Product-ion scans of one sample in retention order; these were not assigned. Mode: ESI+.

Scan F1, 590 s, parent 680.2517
366.1371 23
365.1349 100
338.1050 12
337.1039 43
117.0919 4

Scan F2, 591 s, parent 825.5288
823.5864 5
823.4837 12
822.5806 6
486.3779 4
484.3809 24
483.3812 100
366.1390 7
365.1360 34
337.1150 4
309.2765 6

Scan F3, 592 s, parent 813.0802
813.0903 54
497.3679 31
447.2890 32
302.1998 45
244.1641 46
233.1759 47
175.1314 100
157.1208 56
118.0949 32
117.0908 70

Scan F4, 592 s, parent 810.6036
808.6850 100
497.3560 43
365.1358 65
291.2153 41
283.2636 84
233.1753 68
175.1315 71
157.1229 41
117.0913 53
115.0732 40

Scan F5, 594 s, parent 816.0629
816.0626 100
813.6345 28
813.5959 28
813.0821 31
505.3335 23
447.2967 26
233.1754 21
186.1234 39
175.1326 24
117.0911 29

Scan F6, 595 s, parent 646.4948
646.4987 100
499.3720 8
337.1044 64
333.1900 7
309.2793 22
293.0604 9
249.1906 7
163.1152 10
153.1486 8
135.1230 8

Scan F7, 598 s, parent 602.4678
602.4634 100
600.4332 30
599.4641 21
599.4405 15
599.3815 19
365.1316 44
319.1915 14
211.0930 13
121.0625 16
107.0861 17

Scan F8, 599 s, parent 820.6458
818.6155 18
818.5465 18
817.5479 25
817.0641 100
816.5636 94
816.0541 33
638.5341 16
365.1324 37
157.1201 19
117.0906 20

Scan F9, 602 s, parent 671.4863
671.4853 100
669.5129 15
601.4436 6
571.3854 5
417.2365 4
391.2487 7
365.1334 5
335.2186 10
161.1296 6
109.1001 5

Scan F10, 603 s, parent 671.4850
671.4851 100
669.5016 6
571.3931 5
465.3766 7
391.2495 13
357.2080 4
353.2735 4
335.2171 5
229.0971 4
213.1108 4

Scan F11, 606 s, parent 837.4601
837.4592 100
835.6674 4
835.4748 29
782.4009 5
781.3881 8
311.2945 9
309.2800 20
233.1699 9
175.1328 8
117.0906 5

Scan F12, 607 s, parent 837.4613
837.4605 100
835.4822 13
781.4025 6
349.2570 4
311.2936 6
309.2758 14
291.2203 4
175.1317 15
157.1219 5
117.0906 10

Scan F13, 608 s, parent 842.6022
842.6041 95
839.4651 58
838.4604 58
621.4202 42
447.2886 50
291.2151 47
244.1645 48
233.1741 80
186.1227 60
175.1328 100

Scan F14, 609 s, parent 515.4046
515.4031 100
513.4109 19
512.4280 7
268.2689 7
259.1258 8
255.2361 7
233.1542 29
183.1369 16
109.1019 12
109.0639 9

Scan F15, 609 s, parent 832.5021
830.6389 18
829.6226 18
640.3380 25
639.3380 59
538.2706 47
537.2660 100
481.2068 25
435.1969 29
309.2797 61
117.0903 21

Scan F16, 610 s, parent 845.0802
845.0815 100
843.1022 42
842.6027 60
679.4521 31
505.3349 36
447.2950 32
244.1640 35
186.1226 34
175.1330 33
117.0905 31

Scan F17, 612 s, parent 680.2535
677.4865 5
366.1382 22
365.1352 100
338.1060 10
337.1021 36
283.2622 4

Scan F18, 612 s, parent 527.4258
527.4255 100
525.4138 24
525.3493 4
525.3178 4
325.2502 3
275.1609 6
257.2114 4
211.1360 3
168.1108 5
151.1159 3

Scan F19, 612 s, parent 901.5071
901.5036 100
899.7241 5
899.6498 5
897.7572 6
472.3407 5
471.2433 4
465.3676 19
365.1421 6
337.1089 7
283.2635 14

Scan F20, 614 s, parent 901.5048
901.5073 100
899.7201 10
899.6368 16
898.6347 10
898.5667 9
762.5491 11
465.3693 17
462.3916 8
365.1367 12
283.2639 16

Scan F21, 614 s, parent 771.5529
771.5516 46
769.6138 100
769.5256 13
493.1582 6
395.1317 7
337.1071 26
293.2170 9
283.2596 7
199.1714 6
149.1322 7

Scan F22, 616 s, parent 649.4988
649.5009 19
647.4756 4
338.1085 17
337.1030 100

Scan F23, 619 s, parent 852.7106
852.7081 32
849.5536 9
365.1324 7
327.2859 10
307.2000 6
284.2721 12
283.3037 7
283.2629 100
185.1307 7
177.1135 9

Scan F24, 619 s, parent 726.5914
726.5917 100
724.5743 9
724.5289 7
724.4844 9
723.5511 10
655.4339 6
517.3817 6
284.2599 7
283.2664 9
177.1107 8

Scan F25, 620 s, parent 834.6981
834.6976 31
831.6352 15
519.3971 42
517.3840 17
337.1034 26
310.2803 23
309.2781 100
177.1133 10
175.1368 9
157.1245 13

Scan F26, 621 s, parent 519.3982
519.3980 36
517.3773 11
407.2338 7
255.2288 6
236.1361 12
235.1297 100
234.1081 6
233.1150 84
171.1383 9
159.1145 6

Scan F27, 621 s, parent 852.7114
852.7109 46
850.6987 8
850.4910 7
849.7000 6
849.5571 6
337.1026 6
327.2869 6
284.2650 26
283.2619 100
133.0884 6

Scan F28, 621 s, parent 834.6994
834.6935 31
831.6447 14
830.6459 14
520.4037 16
518.3829 23
517.3867 30
337.1024 16
310.2821 17
309.2776 100
115.0740 15

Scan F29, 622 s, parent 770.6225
770.6139 100
768.6249 19
768.5588 22
459.3446 55
412.3591 22
337.1035 36
293.2090 33
261.2185 38
260.2375 18
199.1670 22

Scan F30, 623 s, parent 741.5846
741.5782 100
739.5618 64
673.4270 10
512.3458 11
457.3227 12
309.2751 11
226.9525 13
205.1178 10
161.1399 15
123.0425 18

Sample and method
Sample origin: Homo sapiens
Mass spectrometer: maXis
Study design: Swab samples from pediatric cystic fibrosis patients were profiled by LC-MS/MS for metabolomics.
Clinical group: pediatric cystic fibrosis
Method: maXis LC-MS/MS
Project: Pediatric CF samples
Tags: Cystic fibrosis, pediatric
Accession: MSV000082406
